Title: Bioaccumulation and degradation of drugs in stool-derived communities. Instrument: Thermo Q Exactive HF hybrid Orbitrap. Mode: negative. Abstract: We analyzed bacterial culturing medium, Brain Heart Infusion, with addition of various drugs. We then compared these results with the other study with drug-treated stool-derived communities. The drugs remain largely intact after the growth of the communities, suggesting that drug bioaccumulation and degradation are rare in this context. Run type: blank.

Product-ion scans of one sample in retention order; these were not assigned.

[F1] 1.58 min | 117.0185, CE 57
73.029 11
99.925 100

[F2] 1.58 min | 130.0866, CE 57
79.732 7
111.250 9
130.087 100

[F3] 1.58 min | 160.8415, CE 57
70.605 10
83.634 10
86.494 10
93.607 9
95.088 10
116.928 28
160.842 100

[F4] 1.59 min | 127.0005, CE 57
50.930 75
73.986 71
84.014 100
90.068 96

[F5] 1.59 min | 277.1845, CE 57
72.022 9
79.956 100
87.937 9
130.088 9
147.061 9
173.803 10
223.020 10
277.184 68

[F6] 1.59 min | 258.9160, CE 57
50.975 41
68.995 90
88.864 48
91.101 42
112.985 100
214.926 67

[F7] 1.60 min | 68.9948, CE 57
66.277 4
66.724 4
68.995 100

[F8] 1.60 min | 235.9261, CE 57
51.257 70
66.549 76
69.738 69
70.807 75
79.424 74
86.408 82
93.447 79
102.948 93
103.919 100
111.788 70
136.658 77

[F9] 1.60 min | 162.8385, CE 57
119.022 8
142.219 8
162.839 100

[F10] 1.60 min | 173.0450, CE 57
87.008 79
104.995 44
111.044 49
128.878 100
129.055 38
152.996 51
154.946 80
155.034 54
173.045 70

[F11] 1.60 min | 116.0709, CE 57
58.938 14
65.002 16
99.925 100
116.070 94

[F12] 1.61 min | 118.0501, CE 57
74.024 55
77.984 43
86.050 45
100.925 100

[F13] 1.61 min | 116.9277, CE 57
73.029 10
99.925 67
116.928 100

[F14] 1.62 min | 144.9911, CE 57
50.991 28
53.802 38
54.844 37
66.964 35
115.920 100

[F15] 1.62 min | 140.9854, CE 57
58.105 100
68.682 86

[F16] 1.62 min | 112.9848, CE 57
68.995 100
112.985 4

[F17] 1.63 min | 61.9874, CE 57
61.987 100

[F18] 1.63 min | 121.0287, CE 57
50.087 14
50.595 16
69.711 15
77.328 14
112.653 15
121.029 100

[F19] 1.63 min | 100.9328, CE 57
53.407 82
56.513 100
88.621 94
100.933 92

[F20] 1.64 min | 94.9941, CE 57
76.969 22
94.994 100

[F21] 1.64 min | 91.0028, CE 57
71.905 84
72.951 82
86.685 100

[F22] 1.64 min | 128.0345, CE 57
50.111 7
74.310 8
101.975 7
128.034 100

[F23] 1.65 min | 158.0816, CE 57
53.670 87
57.903 83
68.920 100
109.745 87

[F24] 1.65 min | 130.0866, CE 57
66.907 7
79.913 7
106.128 8
130.087 100

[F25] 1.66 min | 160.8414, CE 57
74.752 7
85.802 8
116.928 12
160.842 100

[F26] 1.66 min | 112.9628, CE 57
68.995 100

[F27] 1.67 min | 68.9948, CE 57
55.555 3
60.043 4
68.995 100

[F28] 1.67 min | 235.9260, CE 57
84.117 82
123.945 92
133.170 85
206.973 100

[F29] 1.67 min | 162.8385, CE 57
52.858 8
56.504 10
89.951 9
162.838 100

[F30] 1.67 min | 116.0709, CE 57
58.602 21
64.553 22
99.925 100
116.071 99
